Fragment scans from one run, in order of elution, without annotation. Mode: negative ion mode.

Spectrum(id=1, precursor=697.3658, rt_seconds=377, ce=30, mzs=np.array([161.0429,235.0822,253.2180,305.0885,397.1359,415.1453,689.6426]), intensities=np.array([0.19,0.18,0.50,0.20,1.00,0.61,0.10]))

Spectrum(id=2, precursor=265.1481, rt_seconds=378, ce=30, mzs=np.array([265.1466]), intensities=np.array([1.00]))

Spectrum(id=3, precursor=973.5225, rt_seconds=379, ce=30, mzs=np.array([297.1533]), intensities=np.array([1.00]))

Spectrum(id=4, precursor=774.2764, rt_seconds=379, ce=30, mzs=np.array([359.2507,728.2730]), intensities=np.array([0.12,1.00]))

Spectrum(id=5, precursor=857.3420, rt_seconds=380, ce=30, mzs=np.array([112.9856,180.9734,256.1957,377.9426]), intensities=np.array([1.00,0.63,0.10,0.09]))

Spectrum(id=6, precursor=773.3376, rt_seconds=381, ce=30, mzs=np.array([427.4597]), intensities=np.array([1.00]))

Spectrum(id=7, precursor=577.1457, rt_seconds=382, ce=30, mzs=np.array([122.9756,125.0238,134.9750,148.9910,152.9859,164.9862,182.9969,206.9967,225.0075,243.0177,277.2172,299.0447]), intensities=np.array([0.04,0.08,0.03,0.07,0.14,0.25,0.05,0.11,1.00,0.10,0.13,0.22]))

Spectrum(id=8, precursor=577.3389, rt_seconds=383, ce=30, mzs=np.array([122.9754,125.0240,134.9753,148.9913,152.9858,164.9861,182.9965,206.9971,225.0075,243.0181,277.2173,299.0445,577.3392]), intensities=np.array([0.05,0.07,0.04,0.08,0.13,0.27,0.05,0.12,1.00,0.10,0.14,0.21,0.03]))

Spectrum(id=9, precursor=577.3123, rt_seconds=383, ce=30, mzs=np.array([122.9756,125.0240,134.9756,148.9911,152.9860,164.9861,182.9967,206.9972,225.0075,243.0180,277.2173,299.0445]), intensities=np.array([0.05,0.07,0.04,0.08,0.14,0.27,0.06,0.11,1.00,0.10,0.12,0.22]))

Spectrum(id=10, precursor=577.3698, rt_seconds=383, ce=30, mzs=np.array([122.9754,125.0239,134.9756,148.9911,152.9861,164.9860,182.9967,206.9969,225.0075,243.0181,277.2172,299.0443,577.3692]), intensities=np.array([0.05,0.07,0.04,0.09,0.13,0.24,0.05,0.10,1.00,0.09,0.13,0.22,0.06]))

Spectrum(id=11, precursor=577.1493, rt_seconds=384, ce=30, mzs=np.array([101.0240,122.9753,125.0241,134.9754,148.9908,152.9861,164.9859,182.9968,206.9967,225.0075,243.0180,277.2173,299.0443]), intensities=np.array([0.02,0.04,0.07,0.04,0.08,0.13,0.26,0.06,0.11,1.00,0.10,0.13,0.22]))

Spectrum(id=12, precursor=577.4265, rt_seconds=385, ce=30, mzs=np.array([122.9753,125.0241,134.9755,148.9911,152.9860,164.9861,182.9967,206.9968,225.0075,243.0181,277.2172,299.0445,577.4271]), intensities=np.array([0.04,0.08,0.04,0.09,0.13,0.26,0.06,0.12,1.00,0.10,0.14,0.23,0.03]))

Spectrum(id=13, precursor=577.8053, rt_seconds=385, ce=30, mzs=np.array([122.9754,125.0235,148.9912,152.9864,164.9861,165.9890,182.9972,206.9970,225.0076,226.0108,243.0184,277.2179,278.2208,299.0449,300.0469]), intensities=np.array([0.04,0.07,0.07,0.11,0.27,0.04,0.05,0.12,1.00,0.32,0.12,0.08,0.09,0.22,0.10]))

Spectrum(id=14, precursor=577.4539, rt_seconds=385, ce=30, mzs=np.array([122.9757,125.0240,134.9755,148.9912,152.9860,164.9861,182.9966,206.9970,225.0076,243.0180,277.2175,299.0444]), intensities=np.array([0.05,0.07,0.04,0.08,0.14,0.26,0.06,0.11,1.00,0.10,0.13,0.23]))

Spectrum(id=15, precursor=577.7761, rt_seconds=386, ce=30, mzs=np.array([122.9756,125.0241,134.9752,148.9910,152.9861,164.9861,165.9893,182.9975,206.9977,225.0077,226.0109,243.0181,277.2166,278.2215,299.0446,300.0480]), intensities=np.array([0.05,0.08,0.05,0.09,0.16,0.31,0.07,0.05,0.13,1.00,0.26,0.11,0.08,0.09,0.23,0.09]))

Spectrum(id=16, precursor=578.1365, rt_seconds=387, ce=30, mzs=np.array([125.0243,148.9913,152.9860,164.9861,165.9893,182.9968,206.9967,225.0076,226.0108,243.0183,277.2177,278.2211,299.0448,300.0486]), intensities=np.array([0.08,0.08,0.13,0.29,0.06,0.07,0.12,1.00,0.32,0.12,0.05,0.10,0.19,0.11]))

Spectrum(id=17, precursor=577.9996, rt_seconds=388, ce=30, mzs=np.array([122.9753,125.0242,134.9755,148.9910,152.9860,164.9861,165.9886,182.9968,206.9969,225.0075,226.0107,243.0181,277.2168,278.2205,299.0442,300.0475]), intensities=np.array([0.05,0.06,0.06,0.08,0.13,0.29,0.05,0.05,0.12,1.00,0.33,0.11,0.08,0.11,0.19,0.11]))

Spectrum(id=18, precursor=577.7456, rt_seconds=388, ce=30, mzs=np.array([122.9758,125.0244,134.9758,136.9917,148.9913,152.9859,164.9862,165.9887,182.9974,206.9968,208.0000,225.0076,226.0110,243.0182,244.0201,277.2179,278.2203,299.0449,300.0478]), intensities=np.array([0.05,0.09,0.04,0.03,0.08,0.16,0.25,0.03,0.07,0.11,0.03,1.00,0.24,0.10,0.03,0.10,0.08,0.22,0.07]))

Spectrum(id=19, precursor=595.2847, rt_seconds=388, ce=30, mzs=np.array([152.9960,153.9980,155.0004,223.0012,241.0138,242.0166,277.2182,278.2227,279.2256,315.0486,316.0522,317.0566,527.2853,595.2830]), intensities=np.array([0.95,0.13,0.13,0.09,0.24,0.14,0.38,0.21,0.23,0.17,0.09,0.07,0.25,1.00]))

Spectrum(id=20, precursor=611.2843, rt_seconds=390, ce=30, mzs=np.array([225.4433]), intensities=np.array([1.00]))

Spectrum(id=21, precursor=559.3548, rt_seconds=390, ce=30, mzs=np.array([253.0931,277.2176]), intensities=np.array([0.11,1.00]))

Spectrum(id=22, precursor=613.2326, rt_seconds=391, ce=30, mzs=np.array([100.9334,116.9282,126.9488,156.9601,167.9506,170.9372,184.9545,224.9491,226.9642,231.9660,242.9603,244.9742,250.9683,298.9864,361.1491,387.1641,415.1566,416.1639,435.1821,504.1844,577.2125]), intensities=np.array([0.82,1.00,0.17,0.32,0.24,0.14,0.30,0.23,0.32,0.14,0.35,0.24,0.28,0.24,0.15,0.52,0.37,0.17,0.52,0.17,0.23]))

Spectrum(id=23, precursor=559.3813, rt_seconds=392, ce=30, mzs=np.array([253.0932,277.2175]), intensities=np.array([0.10,1.00]))

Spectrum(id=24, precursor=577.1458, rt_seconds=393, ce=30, mzs=np.array([122.9755,125.0240,134.9754,148.9912,152.9862,164.9859,206.9969,225.0075,243.0180,277.2178,299.0443,577.1486]), intensities=np.array([0.04,0.07,0.04,0.09,0.11,0.28,0.11,1.00,0.05,0.11,0.25,0.27]))

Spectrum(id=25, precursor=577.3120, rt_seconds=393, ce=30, mzs=np.array([122.9755,125.0240,134.9755,148.9913,152.9862,164.9861,182.9968,206.9967,225.0076,243.0182,277.2180,299.0446]), intensities=np.array([0.04,0.08,0.05,0.09,0.12,0.28,0.04,0.11,1.00,0.05,0.11,0.25]))

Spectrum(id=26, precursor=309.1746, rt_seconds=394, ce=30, mzs=np.array([122.9762,309.1752]), intensities=np.array([0.11,1.00]))

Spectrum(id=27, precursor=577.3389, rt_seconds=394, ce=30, mzs=np.array([122.9754,125.0244,134.9755,148.9910,152.9858,164.9860,206.9971,225.0076,243.0182,277.2173,299.0444]), intensities=np.array([0.04,0.09,0.04,0.08,0.12,0.29,0.11,1.00,0.05,0.11,0.24]))

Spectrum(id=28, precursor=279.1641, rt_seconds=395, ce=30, mzs=np.array([279.1618]), intensities=np.array([1.00]))

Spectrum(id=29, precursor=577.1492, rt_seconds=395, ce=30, mzs=np.array([125.0241,134.9757,148.9911,152.9860,164.9862,206.9974,225.0075,277.2177,299.0447]), intensities=np.array([0.09,0.04,0.09,0.11,0.29,0.09,1.00,0.11,0.25]))

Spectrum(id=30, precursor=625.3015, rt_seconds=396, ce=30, mzs=np.array([110.9851,121.0101,249.0578,277.2159,527.2889]), intensities=np.array([1.00,0.09,0.14,0.34,0.22]))

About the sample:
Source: Ipomoea batatas
Acquired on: Shimadzu LCMS-9030
Preparation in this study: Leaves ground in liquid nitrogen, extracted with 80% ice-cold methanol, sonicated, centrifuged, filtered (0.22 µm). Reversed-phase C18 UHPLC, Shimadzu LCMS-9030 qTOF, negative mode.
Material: leaves
Strain: Atacama
Method: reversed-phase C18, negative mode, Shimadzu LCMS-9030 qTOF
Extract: 80% methanol
This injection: number: 1
Data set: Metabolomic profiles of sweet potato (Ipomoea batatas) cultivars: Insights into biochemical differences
